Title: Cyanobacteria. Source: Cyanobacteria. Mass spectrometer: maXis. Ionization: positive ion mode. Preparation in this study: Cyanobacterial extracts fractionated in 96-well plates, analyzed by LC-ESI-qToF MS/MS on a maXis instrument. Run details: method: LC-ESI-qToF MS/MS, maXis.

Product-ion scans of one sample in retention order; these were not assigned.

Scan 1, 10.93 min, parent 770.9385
702.8595 = 14
701.8936 = 12
634.8789 = 21
566.8890 = 15
498.9029 = 32
430.9136 = 36
362.9290 = 39
226.9511 = 100
159.9710 = 13
158.9622 = 33

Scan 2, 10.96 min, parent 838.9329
770.8497 = 11
703.8612 = 10
702.8616 = 17
645.7834 = 7
634.8677 = 19
566.8831 = 24
498.8983 = 9
430.9138 = 19
226.9508 = 100
158.9643 = 10

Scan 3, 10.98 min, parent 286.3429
284.3280 = 36
284.2973 = 100
258.2696 = 24
244.8803 = 21
243.8772 = 24
182.1576 = 23
174.0801 = 22
148.9366 = 28
148.0080 = 29
57.0621 = 24

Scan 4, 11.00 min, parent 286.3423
284.2930 = 100
269.2655 = 35
268.7694 = 41
253.1943 = 36
244.1441 = 24
240.2381 = 41
230.2442 = 46
207.1709 = 39
146.1161 = 35
143.8879 = 28

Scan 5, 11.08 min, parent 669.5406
634.8680 = 25
490.3675 = 24
430.9098 = 34
425.0871 = 25
396.8876 = 25
362.9255 = 75
226.9502 = 100
200.9662 = 25
158.9663 = 55
116.8959 = 25

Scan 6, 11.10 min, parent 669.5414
631.0880 = 34
605.2365 = 21
583.3901 = 22
432.9262 = 27
432.4420 = 22
430.9191 = 39
364.9280 = 24
362.9260 = 72
226.9515 = 100
115.0768 = 21

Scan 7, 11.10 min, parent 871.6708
702.8572 = 12
595.2844 = 15
594.2775 = 39
593.2736 = 100
592.2656 = 37
534.2568 = 13
533.2556 = 45
498.8953 = 17
430.9101 = 26
226.9521 = 36

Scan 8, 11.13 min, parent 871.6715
867.5579 = 12
594.2763 = 38
593.2712 = 100
592.2702 = 45
566.8838 = 13
534.2581 = 22
533.2555 = 62
430.9103 = 23
362.9216 = 24
226.9509 = 43

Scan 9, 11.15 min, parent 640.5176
638.4623 = 59
606.3962 = 61
569.4591 = 83
430.9143 = 59
400.2097 = 57
374.8820 = 65
371.1550 = 88
342.9396 = 57
283.2628 = 84
226.9487 = 100

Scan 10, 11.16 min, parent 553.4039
551.6288 = 11
551.4332 = 6
550.6249 = 22
499.2825 = 6
498.2817 = 50
497.2789 = 100
442.2214 = 6
441.2194 = 16
309.1363 = 5
254.2845 = 7

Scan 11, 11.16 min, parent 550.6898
548.4351 = 5
539.3033 = 5
513.8686 = 4
498.2816 = 34
497.4132 = 4
497.2800 = 100
480.9768 = 4
442.2182 = 6
441.2146 = 10
299.0846 = 3

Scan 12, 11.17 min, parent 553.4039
551.6273 = 2
551.3625 = 3
550.6282 = 11
538.3011 = 2
516.2974 = 2
499.2878 = 6
498.2834 = 35
497.2795 = 100
442.2176 = 3
441.2163 = 7

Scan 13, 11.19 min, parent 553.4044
551.6270 = 8
551.3600 = 3
550.6295 = 15
550.5566 = 2
499.2884 = 5
498.9024 = 3
498.2830 = 33
497.2807 = 100
441.2153 = 4
216.9214 = 2

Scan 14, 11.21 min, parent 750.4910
747.8564 = 27
746.8607 = 15
746.8289 = 20
712.3845 = 52
711.3824 = 46
710.3849 = 51
709.3801 = 100
693.3326 = 14
362.9351 = 14
226.9536 = 21

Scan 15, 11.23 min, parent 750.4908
747.8531 = 9
746.8393 = 14
712.3862 = 14
711.3835 = 58
710.3832 = 50
709.3792 = 100
693.3524 = 6
366.0008 = 7
362.9265 = 7
226.9485 = 8

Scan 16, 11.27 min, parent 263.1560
261.1310 = 100
245.0982 = 4
243.0559 = 5
239.8436 = 5
229.8459 = 5
218.9321 = 5
196.1552 = 5
180.9832 = 4
135.0445 = 4
103.0116 = 4

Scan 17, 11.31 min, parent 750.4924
747.8532 = 3
746.8421 = 5
713.3840 = 6
712.3839 = 28
711.3809 = 65
710.3859 = 46
709.3815 = 100
695.3478 = 5
694.3562 = 4
226.9507 = 6

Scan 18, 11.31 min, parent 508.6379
506.5594 = 96
490.5410 = 57
439.1491 = 93
371.1684 = 54
363.7476 = 56
303.1553 = 57
262.2480 = 56
256.2676 = 100
226.9433 = 77
141.0669 = 62

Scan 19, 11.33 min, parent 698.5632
634.8842 = 12
566.8942 = 25
526.9635 = 9
498.8986 = 19
430.9169 = 52
362.9278 = 27
311.2997 = 10
293.3350 = 10
226.9524 = 100
158.9623 = 14

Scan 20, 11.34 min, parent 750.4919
747.8481 = 3
746.8484 = 3
713.3845 = 5
712.3833 = 20
711.3816 = 54
710.3856 = 37
709.3818 = 100
693.3481 = 3
430.9149 = 2
226.9507 = 2

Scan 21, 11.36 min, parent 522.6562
520.7038 = 100
477.4637 = 48
453.2835 = 97
385.2693 = 55
363.0106 = 77
321.2010 = 55
320.9441 = 84
252.9360 = 55
227.0071 = 87
152.0660 = 51

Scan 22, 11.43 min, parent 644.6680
642.8975 = 62
642.2662 = 79
641.2780 = 74
641.2659 = 47
641.2496 = 100
579.2598 = 45
507.3682 = 52
431.1316 = 71
243.0381 = 68
159.0357 = 64

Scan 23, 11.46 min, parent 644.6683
642.7439 = 56
641.7602 = 53
641.2556 = 97
608.6068 = 58
507.3753 = 100
449.1348 = 55
443.0818 = 53
372.3477 = 58
363.1069 = 55
325.3642 = 68

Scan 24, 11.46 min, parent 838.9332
703.2063 = 27
635.1930 = 25
568.1729 = 13
567.1622 = 31
431.1219 = 32
363.0978 = 14
295.0817 = 21
228.0652 = 12
227.0603 = 100
159.0411 = 18

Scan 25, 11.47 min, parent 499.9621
497.8225 = 11
496.8096 = 16
363.1016 = 19
295.0816 = 9
229.0672 = 10
228.0628 = 9
227.0602 = 100
210.0883 = 8
159.0367 = 34
91.0195 = 9

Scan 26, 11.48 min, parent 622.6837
606.9004 = 27
605.9009 = 61
604.8953 = 100
587.8747 = 19
586.8735 = 19
520.6323 = 18
421.0952 = 22
363.1133 = 19
353.0732 = 18
227.0615 = 31

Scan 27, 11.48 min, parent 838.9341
703.2021 = 15
635.1714 = 7
567.1678 = 17
499.1509 = 9
431.1206 = 17
363.0989 = 8
295.0828 = 8
271.1133 = 9
227.0596 = 100
159.0389 = 13

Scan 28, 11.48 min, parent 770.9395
635.1782 = 26
567.1616 = 11
499.1427 = 38
474.3027 = 11
431.1226 = 42
363.1007 = 15
345.3267 = 11
227.0605 = 100
159.0352 = 19
147.1858 = 15

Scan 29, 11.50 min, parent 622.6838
620.7113 = 29
619.7286 = 11
605.8975 = 80
604.8946 = 100
586.8722 = 13
539.5715 = 13
421.0886 = 11
353.0665 = 13
227.0568 = 14
201.0493 = 11

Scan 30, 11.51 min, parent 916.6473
914.1340 = 52
651.6078 = 45
644.8999 = 44
578.5618 = 51
536.4997 = 55
535.5201 = 53
535.4896 = 42
518.4749 = 100
295.0816 = 85
227.0606 = 98

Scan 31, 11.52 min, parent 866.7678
594.5638 = 23
593.5612 = 100
592.5524 = 50
567.1535 = 8
534.5151 = 17
533.5107 = 68
431.1268 = 7
359.4182 = 5
321.0147 = 6
227.0600 = 12

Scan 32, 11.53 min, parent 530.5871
528.8183 = 15
496.5559 = 12
462.7121 = 10
431.1179 = 14
416.6888 = 10
363.1012 = 20
243.2911 = 11
232.2380 = 10
227.0593 = 100
159.0371 = 16

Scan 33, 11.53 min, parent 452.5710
450.9634 = 95
450.7479 = 87
450.4624 = 74
412.1673 = 77
318.0611 = 79
316.3456 = 71
286.1307 = 100
236.1456 = 87
227.0597 = 84
139.0992 = 75

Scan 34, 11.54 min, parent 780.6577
646.9108 = 10
645.9090 = 35
644.9075 = 100
626.8445 = 8
443.0822 = 9
431.1185 = 10
363.0979 = 9
313.3228 = 8
227.0581 = 12
208.0597 = 11

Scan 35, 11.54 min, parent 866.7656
703.2000 = 6
594.5588 = 18
593.6919 = 6
593.5601 = 100
592.5529 = 52
565.5557 = 8
534.5156 = 7
533.5108 = 51
431.1251 = 6
227.0607 = 21

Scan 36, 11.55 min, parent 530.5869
528.8060 = 13
504.8616 = 9
492.7053 = 9
431.1322 = 14
363.1003 = 34
353.3768 = 9
293.0839 = 11
227.1048 = 10
227.0608 = 100
159.0385 = 25

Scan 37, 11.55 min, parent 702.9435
700.3194 = 17
699.8199 = 34
699.3254 = 29
567.1517 = 16
499.1443 = 31
431.1194 = 100
363.1028 = 37
228.0652 = 16
227.0603 = 52
159.0395 = 35

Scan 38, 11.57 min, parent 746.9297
711.7240 = 20
710.7241 = 32
709.7228 = 100
695.6774 = 2
694.6830 = 3
693.6816 = 4
655.6236 = 2
636.6692 = 2
122.1552 = 3
55.0170 = 2

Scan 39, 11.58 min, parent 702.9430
700.3306 = 26
699.8269 = 68
699.3240 = 33
567.1641 = 39
499.1404 = 25
432.1241 = 14
431.1210 = 96
363.1010 = 49
227.0621 = 100
159.0388 = 44

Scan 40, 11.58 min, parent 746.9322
745.1896 = 4
711.7239 = 23
710.7249 = 35
709.8439 = 3
709.7202 = 100
695.6755 = 3
693.6919 = 4
654.6370 = 3
431.1266 = 2
227.0610 = 5

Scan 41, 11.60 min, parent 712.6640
711.0239 = 5
710.9496 = 8
646.9078 = 14
645.9070 = 33
644.9879 = 7
644.9070 = 100
615.7225 = 5
311.3354 = 5
243.0489 = 5
227.0598 = 8

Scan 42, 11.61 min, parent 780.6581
777.9337 = 15
698.8574 = 11
645.9087 = 34
644.9039 = 100
494.7612 = 14
440.3673 = 13
375.1041 = 11
272.2645 = 11
227.0592 = 16
159.0424 = 14

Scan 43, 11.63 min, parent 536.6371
534.6829 = 69
534.4718 = 60
516.5614 = 76
492.7010 = 58
492.6626 = 75
264.9883 = 58
258.2134 = 56
227.0034 = 100
158.0621 = 57
111.1446 = 57

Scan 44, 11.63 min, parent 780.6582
777.7620 = 17
687.7468 = 9
650.6249 = 11
646.7549 = 10
645.7524 = 31
644.7476 = 100
301.2349 = 10
235.1875 = 9
227.0023 = 12
210.1618 = 9

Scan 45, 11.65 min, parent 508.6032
506.5725 = 25
342.2759 = 17
326.3475 = 17
306.8902 = 24
285.2961 = 41
284.2935 = 96
257.2702 = 42
256.2621 = 100
237.2224 = 17
214.2226 = 17

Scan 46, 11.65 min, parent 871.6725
595.2819 = 7
594.2776 = 25
593.2749 = 100
592.2666 = 36
534.2571 = 25
533.2551 = 37
430.9112 = 8
362.9250 = 8
226.9502 = 19
158.9642 = 10

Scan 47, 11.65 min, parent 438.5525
406.2338 = 67
403.8672 = 44
384.1996 = 53
372.1508 = 51
371.1674 = 70
371.0270 = 39
277.7021 = 45
242.2841 = 100
226.9622 = 46
186.2188 = 40

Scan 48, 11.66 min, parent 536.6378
534.5764 = 70
533.5743 = 92
533.3346 = 66
489.8087 = 81
318.8024 = 66
284.2937 = 100
268.9700 = 60
268.3033 = 62
256.2673 = 100
228.2260 = 71

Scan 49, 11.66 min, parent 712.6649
696.6998 = 5
646.6060 = 10
645.5995 = 57
644.5964 = 100
437.1692 = 6
430.9136 = 8
319.2182 = 5
226.9492 = 7
216.9266 = 5
158.9659 = 9

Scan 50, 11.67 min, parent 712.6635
646.5999 = 16
645.6754 = 6
645.5955 = 58
644.5934 = 100
639.5381 = 5
575.1101 = 8
430.9121 = 7
373.1456 = 5
226.9531 = 14
200.9523 = 5

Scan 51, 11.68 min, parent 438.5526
436.3814 = 35
417.2964 = 38
371.1606 = 100
357.2376 = 33
301.1831 = 57
291.1879 = 32
270.3311 = 33
189.0533 = 31
184.8868 = 40
73.9849 = 32

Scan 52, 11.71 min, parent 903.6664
901.5321 = 15
770.8496 = 32
702.8682 = 17
634.8765 = 20
430.9173 = 15
362.9252 = 19
227.9531 = 15
226.9501 = 100
200.9557 = 17
158.9634 = 21

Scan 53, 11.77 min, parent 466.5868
464.5137 = 59
385.1880 = 20
368.3845 = 18
354.2888 = 22
330.2189 = 19
242.2878 = 54
238.1586 = 25
228.9546 = 19
226.9501 = 100
180.0401 = 18

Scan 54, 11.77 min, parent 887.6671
611.2744 = 28
610.2714 = 39
609.2701 = 100
608.2666 = 33
592.2659 = 25
591.2610 = 56
549.2505 = 48
531.2398 = 23
362.9295 = 27
226.9521 = 36

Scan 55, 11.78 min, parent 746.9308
744.8481 = 8
743.8329 = 9
711.3799 = 24
710.3859 = 21
709.5169 = 7
709.3826 = 100
707.4673 = 6
540.8918 = 7
226.9498 = 16
212.0370 = 7

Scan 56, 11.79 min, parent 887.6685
610.2695 = 47
609.2696 = 100
608.2623 = 46
591.2635 = 62
559.2374 = 25
549.2501 = 30
430.9112 = 39
362.9254 = 32
226.9508 = 77
158.9635 = 28

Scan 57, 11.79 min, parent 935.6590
694.2943 = 29
693.2901 = 38
634.8677 = 19
608.2506 = 16
607.2574 = 28
504.2515 = 26
503.2426 = 100
430.9238 = 15
362.9289 = 16
226.9495 = 60

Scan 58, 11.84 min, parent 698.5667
566.8860 = 19
561.1008 = 10
498.9039 = 12
430.9075 = 27
362.9231 = 35
311.2917 = 13
226.9517 = 100
198.9489 = 8
167.1411 = 9
158.9631 = 11

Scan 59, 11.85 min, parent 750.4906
748.8513 = 19
747.8495 = 18
746.8452 = 25
712.3860 = 19
711.3835 = 36
710.3791 = 51
709.3778 = 100
693.3525 = 23
685.4380 = 12
226.9489 = 16

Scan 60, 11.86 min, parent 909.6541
770.9761 = 14
702.9830 = 14
634.9824 = 23
632.3658 = 17
631.3589 = 28
587.3622 = 12
581.3155 = 17
537.3337 = 12
362.9869 = 32
226.9911 = 100
